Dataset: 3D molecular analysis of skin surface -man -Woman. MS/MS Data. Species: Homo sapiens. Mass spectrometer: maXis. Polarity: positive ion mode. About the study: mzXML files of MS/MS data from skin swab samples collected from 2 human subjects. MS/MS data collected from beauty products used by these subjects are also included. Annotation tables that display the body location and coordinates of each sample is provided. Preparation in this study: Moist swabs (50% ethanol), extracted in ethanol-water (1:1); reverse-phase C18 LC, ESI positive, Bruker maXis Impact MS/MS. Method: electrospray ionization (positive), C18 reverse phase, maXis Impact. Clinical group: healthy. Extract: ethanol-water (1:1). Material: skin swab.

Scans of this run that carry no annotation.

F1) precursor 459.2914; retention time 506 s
111.0423; 32 | 115.0820; 33 | 117.0881; 76 | 133.9867; 47 | 161.1369; 41 | 186.8358; 34 | 187.0981; 85 | 188.1575; 34 | 197.2297; 73 | 198.2372; 38 | 239.1534; 36 | 255.0951; 40 | 255.2764; 34 | 374.3127; 35 | 389.2528; 52 | 390.1840; 34 | 407.7260; 43 | 413.1532; 38 | 436.2802; 37 | 456.3278; 32 | 457.1644; 32 | 457.3098; 100

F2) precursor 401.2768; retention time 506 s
144.0998; 66 | 147.1339; 65 | 157.1051; 41 | 215.1441; 85 | 238.8395; 46 | 257.1974; 71 | 270.2083; 51 | 275.2403; 56 | 276.0498; 65 | 288.9377; 71 | 295.0457; 60 | 329.2393; 56 | 334.9152; 50 | 353.2396; 56 | 365.3300; 66 | 383.2721; 71 | 383.3773; 46 | 398.3127; 60 | 399.1910; 60 | 399.2583; 50 | 399.3069; 100 | 399.3541; 53

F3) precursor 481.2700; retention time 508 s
125.0617; 44 | 134.9539; 51 | 175.0211; 38 | 199.1464; 40 | 217.1076; 42 | 241.0781; 43 | 260.0303; 46 | 308.1904; 35 | 309.2780; 66 | 312.6894; 39 | 328.1861; 43 | 337.1667; 40 | 342.0521; 44 | 361.2487; 49 | 382.2330; 55 | 404.3658; 44 | 429.3620; 33 | 442.3211; 57 | 478.3460; 47 | 478.3808; 100 | 479.1647; 35 | 479.3455; 82

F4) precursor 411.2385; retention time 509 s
129.0729; 42 | 137.1313; 52 | 173.0781; 51 | 175.0711; 56 | 245.0601; 45 | 253.8478; 51 | 272.9736; 44 | 314.0635; 55 | 329.2397; 53 | 338.3466; 47 | 341.2318; 27 | 359.2655; 50 | 364.2471; 31 | 365.9737; 40 | 371.1624; 41 | 373.2205; 47 | 388.2802; 39 | 409.1464; 40 | 409.1952; 38 | 409.2591; 43 | 409.3224; 100 | 409.3840; 28

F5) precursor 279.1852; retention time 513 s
133.1127; 41 | 172.0347; 39 | 179.9097; 31 | 191.2110; 5 | 240.2626; 31 | 277.1023; 100 | 277.1255; 32 | 277.1918; 43 | 277.2647; 21

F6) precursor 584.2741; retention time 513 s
167.0720; 30 | 174.9392; 32 | 185.1366; 38 | 233.1953; 42 | 256.2089; 39 | 273.1705; 46 | 311.2441; 38 | 374.7672; 45 | 399.3500; 34 | 400.0623; 38 | 446.3185; 33 | 486.3617; 33 | 501.3550; 30 | 531.5151; 31 | 554.3642; 100 | 554.8728; 39 | 569.4216; 33 | 576.3623; 35 | 581.4478; 31 | 582.4128; 33 | 582.5762; 34 | 582.6867; 51

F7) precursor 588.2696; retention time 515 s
233.1056; 34 | 269.9956; 27 | 276.1821; 32 | 283.1816; 32 | 296.8877; 27 | 312.3019; 27 | 348.2106; 38 | 348.2449; 31 | 428.2650; 29 | 454.0674; 31 | 532.3276; 29 | 532.8580; 47 | 533.3705; 31 | 552.3450; 30 | 554.3724; 100 | 554.8727; 51 | 555.8705; 31 | 585.3605; 32 | 585.4091; 41 | 585.4730; 57 | 586.2696; 30 | 586.4576; 28

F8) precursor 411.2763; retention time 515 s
109.0236; 48 | 120.9845; 85 | 130.9768; 46 | 183.0629; 60 | 249.1103; 77 | 263.9732; 69 | 274.9698; 46 | 344.0904; 58 | 347.1393; 63 | 351.2824; 100 | 353.2676; 67 | 356.8362; 48 | 367.1394; 65 | 369.3392; 81 | 379.2235; 87 | 387.8329; 35 | 388.3034; 75 | 389.6891; 40 | 409.2226; 56 | 409.3112; 73 | 409.3635; 73 | 409.4038; 60

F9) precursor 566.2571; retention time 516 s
147.1151; 44 | 177.0277; 45 | 199.1687; 45 | 221.1939; 46 | 226.9590; 42 | 251.2004; 41 | 308.2325; 50 | 326.2326; 88 | 337.2249; 44 | 451.3406; 48 | 484.8622; 42 | 485.3743; 87 | 510.3414; 80 | 527.2694; 43 | 532.3575; 100 | 532.8552; 51 | 533.3647; 47 | 548.4700; 45 | 552.4016; 47 | 560.3259; 41 | 563.4213; 65 | 564.3777; 70

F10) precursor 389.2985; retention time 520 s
88.9497; 27 | 102.0045; 27 | 111.1118; 39 | 113.1370; 30 | 117.0943; 75 | 118.0965; 32 | 124.0580; 41 | 127.1538; 44 | 141.1694; 64 | 155.1808; 31 | 173.2143; 24 | 197.2314; 83 | 198.2376; 29 | 205.0826; 28 | 255.2757; 33 | 256.2768; 42 | 312.9501; 23 | 313.3114; 100 | 314.3168; 31 | 316.8137; 26 | 347.2965; 34 | 387.2966; 24

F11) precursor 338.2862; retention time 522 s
121.1072; 63 | 135.1204; 72 | 156.1413; 70 | 177.1681; 81 | 197.0566; 77 | 203.0269; 70 | 203.1517; 19 | 205.1023; 84 | 209.2043; 70 | 211.2039; 16 | 226.2217; 84 | 258.8729; 100 | 270.9918; 75 | 273.8686; 79 | 294.0075; 46 | 295.1826; 63 | 321.3107; 72 | 322.3221; 58 | 336.2462; 75

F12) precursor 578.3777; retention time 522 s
121.0634; 71 | 125.1328; 62 | 215.0858; 82 | 220.9868; 77 | 270.9778; 56 | 281.2460; 53 | 308.2251; 80 | 308.9383; 56 | 313.3195; 61 | 315.0033; 74 | 347.3173; 65 | 349.2413; 61 | 444.2022; 53 | 482.9490; 56 | 560.8490; 70 | 574.9113; 71 | 575.1689; 59 | 575.3924; 100 | 575.8776; 70 | 576.4087; 64 | 576.4680; 61 | 578.3810; 58

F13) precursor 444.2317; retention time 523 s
107.0851; 66 | 124.0885; 100 | 151.1506; 78 | 203.1884; 86 | 227.1774; 69 | 265.1449; 81 | 265.2778; 63 | 307.3763; 75 | 331.0654; 66 | 359.0273; 76 | 362.9107; 76 | 376.9627; 90 | 379.2072; 64 | 401.4089; 92 | 405.1740; 81 | 425.3920; 81 | 437.0995; 66 | 441.0698; 68 | 441.2662; 73 | 441.3295; 75 | 442.2865; 92 | 442.3250; 69

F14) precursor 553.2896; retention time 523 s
137.0985; 33 | 137.1358; 38 | 233.1300; 46 | 253.0553; 46 | 313.2558; 34 | 314.2640; 35 | 324.2673; 39 | 324.3856; 44 | 397.9195; 50 | 400.7951; 31 | 413.2785; 41 | 438.3029; 36 | 466.2863; 47 | 467.1376; 31 | 483.2066; 34 | 483.3860; 34 | 527.7318; 34 | 538.4810; 72 | 550.4102; 45 | 550.9240; 42 | 551.3438; 100 | 553.2903; 49

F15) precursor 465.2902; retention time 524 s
124.0909; 100 | 135.0001; 65 | 173.0702; 65 | 206.9937; 63 | 252.8847; 90 | 298.3542; 55 | 354.3031; 55 | 366.1183; 61 | 398.0352; 71 | 404.2056; 92 | 426.1553; 35 | 427.2488; 75 | 445.1468; 31 | 448.3017; 57 | 460.4219; 90 | 462.2387; 61 | 462.8551; 90 | 462.9707; 76 | 463.1660; 73 | 463.2884; 78 | 463.3518; 71

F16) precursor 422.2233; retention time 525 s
136.0079; 90 | 147.1187; 57 | 149.1365; 82 | 173.0100; 55 | 176.0679; 62 | 210.9322; 52 | 251.0176; 65 | 270.9845; 52 | 284.9162; 58 | 314.9952; 55 | 328.2617; 72 | 352.8997; 53 | 357.0056; 78 | 381.2180; 73 | 381.2880; 72 | 385.1568; 48 | 405.7877; 60 | 407.3608; 75 | 413.2953; 57 | 419.2666; 100 | 420.1166; 58 | 420.1737; 77

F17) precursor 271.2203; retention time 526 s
81.9402; 53 | 117.0247; 41 | 123.1175; 41 | 125.1018; 43 | 135.0027; 45 | 140.1096; 33 | 150.8122; 5 | 158.1048; 21 | 172.0612; 32 | 173.1568; 31 | 194.1647; 33 | 199.1213; 36 | 205.1995; 92 | 208.2126; 26 | 223.2012; 35 | 229.2133; 47 | 240.1860; 36 | 243.2334; 100 | 244.2335; 34 | 247.2639; 29 | 261.2440; 78 | 269.2036; 42

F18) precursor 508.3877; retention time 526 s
153.1049; 66 | 184.1068; 59 | 192.8165; 68 | 211.2071; 66 | 252.2428; 57 | 280.2614; 90 | 281.2682; 63 | 284.2651; 81 | 286.2012; 65 | 298.2789; 88 | 314.9991; 88 | 315.9252; 100 | 332.2405; 72 | 353.2927; 81 | 381.2839; 68 | 407.6786; 81 | 409.1386; 60 | 437.3585; 65 | 490.5636; 60 | 492.4566; 59 | 505.3213; 60 | 506.4207; 78

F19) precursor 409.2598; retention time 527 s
107.9706; 51 | 133.0831; 58 | 135.0048; 94 | 147.9963; 52 | 153.1910; 53 | 159.1023; 49 | 197.1461; 35 | 266.3295; 78 | 270.9813; 53 | 271.9724; 55 | 291.0462; 62 | 292.1198; 56 | 314.3069; 57 | 325.1680; 34 | 329.1927; 66 | 341.1656; 31 | 343.2679; 39 | 351.8499; 35 | 362.8468; 66 | 376.3141; 58 | 407.1879; 64 | 407.3246; 100

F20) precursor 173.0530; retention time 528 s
116.0621; 100 | 145.1363; 10 | 149.0563; 81 | 160.8669; 75 | 170.9715; 67 | 171.0470; 50 | 171.0678; 87

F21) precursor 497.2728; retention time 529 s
111.0425; 56 | 130.0631; 48 | 135.0087; 41 | 178.9768; 46 | 215.1239; 68 | 226.9558; 100 | 228.8727; 45 | 254.8221; 57 | 257.1945; 56 | 271.3385; 56 | 289.9166; 48 | 331.2289; 67 | 373.8513; 52 | 382.9336; 45 | 399.2830; 48 | 427.3229; 48 | 433.0070; 45 | 473.9075; 56 | 494.2332; 78 | 494.2863; 59 | 495.2515; 46 | 495.4109; 45

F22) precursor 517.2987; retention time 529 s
91.0662; 53 | 134.0860; 49 | 171.1459; 71 | 219.9792; 63 | 226.9538; 59 | 261.1548; 47 | 263.1462; 51 | 315.0028; 63 | 333.2023; 59 | 352.3129; 53 | 355.8558; 49 | 376.8627; 57 | 400.4252; 51 | 435.2172; 53 | 464.6724; 57 | 470.9875; 51 | 501.2533; 59 | 514.1820; 69 | 514.3039; 63 | 514.4167; 80 | 514.8818; 89 | 515.3511; 100

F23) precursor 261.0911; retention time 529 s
135.0042; 98 | 161.1270; 22 | 165.8307; 11 | 206.1969; 11 | 216.1819; 100 | 233.9499; 59 | 259.0748; 85 | 259.1196; 74

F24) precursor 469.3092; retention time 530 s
99.0492; 71 | 135.0141; 43 | 147.1115; 69 | 185.8960; 38 | 228.0936; 48 | 247.0165; 74 | 315.0377; 72 | 323.3295; 74 | 336.0312; 72 | 338.9782; 55 | 346.1501; 40 | 355.3004; 100 | 387.0536; 48 | 399.2195; 57 | 403.3819; 71 | 416.9246; 86 | 425.3012; 78 | 426.3362; 53 | 464.7926; 53 | 465.9089; 50 | 466.3818; 64 | 467.3638; 69

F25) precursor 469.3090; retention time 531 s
125.1129; 90 | 196.1470; 83 | 200.9480; 75 | 244.1315; 85 | 249.2141; 79 | 266.9534; 79 | 290.1200; 79 | 314.9635; 100 | 314.9992; 73 | 359.0392; 88 | 365.1364; 94 | 392.2315; 69 | 403.0940; 79 | 410.4679; 69 | 425.3463; 73 | 431.4098; 77 | 466.3871; 58 | 466.5319; 75 | 467.1297; 56 | 467.3055; 88 | 467.3423; 69 | 467.3734; 69

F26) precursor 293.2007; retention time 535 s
107.8859; 17 | 114.1022; 27 | 130.9679; 28 | 142.1228; 44 | 156.9881; 25 | 160.1370; 100 | 188.0760; 20 | 224.8709; 15 | 226.9544; 42 | 244.2997; 9 | 248.2538; 18 | 273.1810; 26 | 273.2040; 15 | 277.2587; 20 | 282.1884; 25 | 291.1041; 9 | 291.2400; 27

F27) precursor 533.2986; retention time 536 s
135.0072; 30 | 235.2092; 44 | 242.0094; 35 | 249.2207; 55 | 252.1228; 30 | 255.2770; 48 | 265.9661; 34 | 270.9685; 44 | 271.1979; 40 | 354.8620; 51 | 362.9268; 35 | 363.2227; 25 | 387.2263; 48 | 434.0269; 45 | 465.3468; 31 | 472.3842; 31 | 496.3732; 31 | 524.5102; 28 | 530.3845; 32 | 531.3055; 59 | 531.3759; 100 | 531.6848; 49

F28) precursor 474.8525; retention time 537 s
135.0118; 20 | 158.9618; 7 | 200.9481; 12 | 227.1628; 8 | 233.1592; 7 | 270.9807; 7 | 305.7739; 10 | 308.0857; 11 | 395.2172; 10 | 406.9510; 10 | 407.3088; 10 | 407.9477; 7 | 427.8540; 9 | 433.1522; 9 | 433.2101; 9 | 441.2420; 11 | 471.3916; 66 | 472.3925; 100 | 472.4619; 8 | 472.4710; 10 | 473.1915; 9 | 473.3434; 16

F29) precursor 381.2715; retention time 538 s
127.1491; 77 | 135.0048; 93 | 178.0887; 66 | 226.9709; 100 | 242.9265; 61 | 243.9482; 43 | 247.0134; 70 | 266.7422; 71 | 289.7473; 75 | 297.9385; 68 | 310.8796; 55 | 311.1429; 87 | 315.0060; 57 | 320.7330; 25 | 379.3069; 71

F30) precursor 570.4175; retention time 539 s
199.1605; 32 | 214.1559; 34 | 236.2448; 33 | 245.2306; 39 | 264.2767; 56 | 270.9781; 42 | 272.2015; 36 | 272.2606; 74 | 280.2791; 49 | 292.2835; 33 | 301.2145; 36 | 312.2638; 39 | 314.2701; 58 | 315.2674; 34 | 494.1317; 32 | 534.4866; 56 | 542.9749; 40 | 550.4719; 36 | 552.5017; 100 | 553.4916; 36 | 567.3034; 40 | 567.8660; 34

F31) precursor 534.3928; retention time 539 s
107.9665; 36 | 135.0002; 36 | 173.0833; 36 | 264.2096; 53 | 293.3257; 32 | 311.0902; 34 | 321.1538; 32 | 333.1516; 34 | 359.1524; 31 | 385.7314; 32 | 398.9293; 36 | 430.8976; 32 | 465.3549; 31 | 469.9516; 32 | 513.6002; 32 | 528.0940; 52 | 531.1124; 32 | 531.3553; 100 | 531.4426; 35 | 531.8700; 44 | 532.3676; 31 | 534.3977; 44

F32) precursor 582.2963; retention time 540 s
129.9881; 45 | 135.0049; 100 | 151.0972; 48 | 181.1697; 50 | 202.1632; 43 | 214.1561; 50 | 242.8430; 43 | 243.1843; 63 | 315.0027; 99 | 332.9956; 50 | 381.7238; 68 | 446.8832; 57 | 446.9590; 52 | 465.3425; 45 | 520.1526; 68 | 561.2695; 49 | 561.5430; 52 | 566.5161; 90 | 579.3583; 51 | 579.4628; 47 | 579.9770; 45 | 580.4872; 86

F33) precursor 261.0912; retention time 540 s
144.0142; 38 | 169.0850; 52 | 169.8338; 50 | 179.0969; 5 | 215.9481; 41 | 220.1684; 14 | 220.9251; 40 | 259.0825; 100

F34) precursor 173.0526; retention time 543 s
115.0865; 100 | 133.0785; 100 | 171.0627; 67 | 171.1356; 19

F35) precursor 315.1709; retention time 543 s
122.0575; 100 | 135.0085; 41 | 199.0538; 96 | 207.0396; 73 | 313.2124; 71 | 313.2387; 62

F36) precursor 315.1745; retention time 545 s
128.1249; 57 | 135.0071; 79 | 185.1152; 64 | 202.9901; 34 | 247.0164; 91 | 247.7301; 91 | 248.0059; 62 | 271.9338; 9 | 289.1039; 29 | 312.9850; 69 | 313.1294; 67 | 313.2142; 100

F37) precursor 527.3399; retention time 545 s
120.9890; 29 | 151.1019; 33 | 163.0731; 37 | 274.1916; 34 | 281.2395; 36 | 284.2245; 33 | 329.1855; 33 | 360.0354; 28 | 387.1319; 28 | 389.8425; 24 | 394.9005; 43 | 425.1698; 26 | 453.9705; 25 | 457.3054; 35 | 463.2877; 36 | 467.0221; 34 | 484.5864; 46 | 488.3352; 32 | 505.3298; 29 | 524.8533; 52 | 525.2900; 100 | 525.5128; 38

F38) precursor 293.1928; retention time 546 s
101.0398; 19 | 101.1219; 6 | 139.1829; 16 | 140.1119; 14 | 142.1286; 14 | 160.0576; 16 | 160.1344; 100 | 161.1457; 20 | 226.9558; 19 | 253.1696; 12 | 273.0262; 11 | 273.1117; 3 | 273.2152; 24 | 273.7139; 7 | 274.2179; 11 | 277.9415; 8 | 285.2287; 16

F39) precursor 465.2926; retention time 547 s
166.1551; 51 | 218.9149; 34 | 227.2017; 48 | 244.0663; 36 | 258.9467; 32 | 260.9458; 33 | 273.1019; 32 | 299.0629; 41 | 329.7202; 66 | 350.8911; 55 | 391.2074; 47 | 397.8447; 45 | 403.3259; 45 | 419.1667; 38 | 426.1677; 36 | 442.8235; 52 | 463.1678; 43 | 463.2534; 62 | 463.2609; 61 | 463.2941; 74 | 463.3636; 66 | 463.7904; 100

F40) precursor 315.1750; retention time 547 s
118.8488; 100 | 135.0048; 90 | 185.0445; 80 | 244.2031; 68 | 245.1152; 46 | 247.0102; 93 | 249.9153; 51 | 254.2538; 88 | 313.2316; 80

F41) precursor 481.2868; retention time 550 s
135.0069; 39 | 191.1786; 35 | 197.1548; 31 | 209.1817; 34 | 294.9269; 29 | 312.9912; 31 | 330.0424; 34 | 344.9335; 31 | 345.0333; 35 | 356.3860; 28 | 359.0322; 39 | 365.2832; 100 | 366.2809; 69 | 367.1746; 30 | 369.2139; 29 | 407.2812; 28 | 419.1389; 28 | 423.3124; 53 | 424.3197; 32 | 478.3641; 34 | 479.3331; 45 | 479.3737; 31

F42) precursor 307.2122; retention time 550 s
133.1040; 17 | 150.1861; 19 | 207.9630; 22 | 218.8652; 17 | 241.9043; 11 | 247.8685; 21 | 264.1356; 17 | 271.2078; 19 | 305.1629; 100 | 305.2942; 16

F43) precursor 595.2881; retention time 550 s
205.1512; 59 | 252.8851; 64 | 259.1201; 76 | 262.7626; 67 | 265.9598; 67 | 278.2408; 60 | 297.9664; 75 | 326.2317; 62 | 364.8633; 60 | 425.2526; 57 | 460.9311; 67 | 466.2705; 95 | 491.9183; 62 | 499.8960; 71 | 521.1429; 57 | 527.4272; 59 | 575.2944; 65 | 592.4302; 62 | 592.7050; 81 | 593.3669; 100 | 593.4231; 70 | 593.4568; 70

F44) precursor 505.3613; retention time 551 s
117.0988; 88 | 127.1446; 56 | 140.8904; 56 | 141.1648; 46 | 155.1805; 41 | 156.1836; 41 | 175.1339; 40 | 197.2220; 100 | 197.2400; 37 | 233.1774; 61 | 255.2688; 88 | 299.0422; 39 | 313.3099; 99 | 314.3066; 70 | 349.0072; 39 | 371.3461; 65 | 382.2874; 49 | 389.2572; 41 | 490.4530; 36 | 502.3233; 36 | 503.8008; 48 | 503.8321; 47

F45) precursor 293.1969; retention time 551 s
87.0101; 39 | 102.0949; 17 | 142.1215; 14 | 158.9652; 57 | 159.9947; 17 | 160.1362; 100 | 197.1349; 23 | 226.9530; 66 | 227.2167; 27 | 252.9860; 21 | 273.2189; 26 | 274.2260; 22 | 291.1956; 32 | 291.2250; 45

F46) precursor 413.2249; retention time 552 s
135.0071; 35 | 215.0801; 31 | 218.1999; 28 | 242.2940; 27 | 328.1571; 56 | 341.1472; 18 | 344.8664; 18 | 369.2706; 30 | 371.1547; 21 | 407.8872; 15 | 410.2864; 28 | 410.3549; 22 | 411.3133; 46 | 411.3417; 100

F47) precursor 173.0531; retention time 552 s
93.0060; 68 | 101.9863; 48 | 150.9820; 100

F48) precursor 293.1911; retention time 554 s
75.0993; 21 | 102.1009; 12 | 104.0569; 23 | 140.1167; 23 | 142.1325; 19 | 159.8286; 20 | 160.0401; 26 | 160.1344; 100 | 161.1397; 22 | 218.1735; 15 | 226.9499; 17 | 253.7178; 4 | 267.0154; 18 | 273.2138; 15 | 291.1892; 18

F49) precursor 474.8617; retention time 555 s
135.0062; 59 | 209.1497; 31 | 226.9559; 36 | 227.2018; 33 | 242.9359; 35 | 270.9758; 36 | 271.0928; 41 | 283.1151; 39 | 295.1966; 44 | 306.1603; 39 | 336.9878; 38 | 338.9629; 53 | 339.0369; 33 | 406.9353; 32 | 433.3012; 55 | 457.3482; 51 | 471.4456; 34 | 472.1114; 48 | 472.3233; 38 | 473.2191; 39 | 473.2581; 45 | 473.3430; 100

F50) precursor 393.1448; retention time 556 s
107.9687; 69 | 111.0447; 87 | 135.0142; 82 | 173.0783; 67 | 175.0397; 100 | 175.1003; 51 | 185.0018; 73 | 185.1345; 73 | 186.0889; 29 | 199.0259; 62 | 226.9622; 87 | 247.0982; 65 | 306.9028; 65 | 319.6685; 71 | 329.3160; 45 | 333.2900; 75 | 335.3132; 9 | 366.9533; 62 | 391.1191; 89 | 391.1882; 62 | 391.2269; 51 | 391.3535; 80

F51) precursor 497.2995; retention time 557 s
107.0442; 61 | 133.0878; 43 | 135.0081; 93 | 151.8687; 55 | 197.1044; 26 | 217.1107; 33 | 226.9496; 100 | 275.1055; 56 | 328.9186; 40 | 359.1715; 30 | 362.9192; 24 | 399.8125; 50 | 400.8877; 45 | 427.0601; 55 | 445.8067; 38 | 454.3315; 30 | 455.3119; 38 | 465.8190; 55 | 494.3615; 63 | 495.2165; 51 | 495.2496; 56 | 495.3797; 40

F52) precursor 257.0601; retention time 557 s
212.1279; 67 | 215.0394; 100 | 239.9702; 9 | 255.1826; 97

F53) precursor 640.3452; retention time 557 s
143.1080; 71 | 256.9108; 62 | 270.9782; 69 | 304.9394; 65 | 345.2327; 62 | 500.8573; 71 | 503.4083; 62 | 558.2463; 66 | 558.9425; 80 | 562.9823; 68 | 569.3244; 98 | 577.4058; 62 | 592.3654; 72 | 596.7573; 62 | 611.4116; 74 | 623.3900; 62 | 637.2728; 85 | 637.7472; 75 | 637.9393; 97 | 638.3925; 100 | 638.4373; 78 | 638.5275; 92

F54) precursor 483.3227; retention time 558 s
112.9635; 25 | 135.0026; 30 | 222.9471; 32 | 243.0477; 25 | 244.7448; 36 | 315.0168; 25 | 356.9570; 30 | 358.0935; 36 | 373.7862; 36 | 394.8456; 26 | 403.3622; 41 | 412.8709; 26 | 433.9604; 33 | 444.2742; 28 | 445.7815; 36 | 465.3037; 21 | 471.6793; 25 | 480.5864; 25 | 480.9180; 23 | 481.1101; 26 | 481.2589; 100 | 481.3830; 33

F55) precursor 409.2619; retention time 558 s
135.0052; 100 | 173.1306; 73 | 202.9959; 67 | 229.0386; 55 | 240.1490; 65 | 254.2128; 69 | 270.9806; 76 | 271.9983; 53 | 272.9113; 95 | 338.9747; 55 | 391.3336; 84 | 393.4823; 42 | 407.1721; 65 | 407.2046; 42 | 407.2327; 84 | 407.3371; 53

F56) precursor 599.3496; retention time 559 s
135.0072; 58 | 158.9694; 42 | 161.0337; 45 | 259.0826; 41 | 309.2432; 46 | 309.9961; 50 | 315.1686; 44 | 317.1740; 77 | 341.1989; 44 | 354.9294; 40 | 429.5025; 40 | 430.9184; 43 | 460.8794; 46 | 466.9107; 46 | 509.8861; 40 | 529.9024; 44 | 564.3998; 46 | 571.9000; 43 | 580.5146; 50 | 596.3708; 49 | 597.3274; 55 | 597.4460; 100

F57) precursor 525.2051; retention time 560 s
167.9352; 77 | 204.1943; 62 | 212.1246; 87 | 249.1419; 100 | 285.8005; 62 | 314.9954; 96 | 341.9160; 87 | 376.8668; 65 | 388.3940; 63 | 405.2348; 73 | 412.4948; 65 | 457.2461; 73 | 492.2709; 83 | 501.4452; 83 | 507.3812; 63 | 522.3242; 77 | 522.5899; 75 | 523.1023; 77 | 523.2753; 100 | 523.3801; 87 | 523.5576; 69 | 523.6000; 67

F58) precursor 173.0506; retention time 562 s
119.0725; 100 | 128.9916; 53 | 130.0425; 75 | 160.9756; 53

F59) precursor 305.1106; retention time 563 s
115.0183; 59 | 129.9950; 64 | 141.1223; 59 | 196.9118; 66 | 212.2441; 100 | 240.0475; 84 | 265.1490; 68 | 289.1654; 88 | 296.8236; 91 | 302.0688; 41 | 303.1048; 88 | 303.1767; 66

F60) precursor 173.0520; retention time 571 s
93.8814; 54 | 116.9321; 71 | 117.0720; 81 | 132.0679; 77 | 132.0885; 58 | 141.0156; 90 | 159.1022; 94 | 171.0626; 100

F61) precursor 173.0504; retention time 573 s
75.8878; 87 | 75.9208; 55 | 97.1236; 61 | 105.9351; 100 | 132.0680; 73 | 159.0999; 84 | 160.1132; 15 | 171.0732; 73 | 171.1643; 64

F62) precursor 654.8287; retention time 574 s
141.1671; 45 | 158.9670; 46 | 179.0411; 45 | 181.1430; 34 | 216.9174; 43 | 251.1695; 37 | 311.1854; 40 | 412.3740; 48 | 415.1188; 34 | 429.2678; 40 | 465.2397; 48 | 474.9445; 100 | 518.9633; 83 | 520.0258; 38 | 590.4465; 36 | 596.4077; 39 | 625.5490; 43 | 631.0016; 40 | 652.1945; 48 | 652.4326; 43 | 652.7587; 48 | 653.1808; 45

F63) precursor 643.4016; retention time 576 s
133.9846; 19 | 186.0832; 20 | 216.9229; 29 | 282.9041; 18 | 309.2184; 19 | 309.9937; 23 | 354.9365; 18 | 424.1239; 17 | 452.3689; 18 | 505.9160; 18 | 509.2072; 32 | 510.3980; 17 | 573.9860; 17 | 640.3968; 19 | 640.4319; 26 | 640.4888; 100 | 640.9355; 21 | 640.9921; 29 | 641.1398; 25 | 641.4087; 27 | 641.5411; 16 | 643.4029; 23
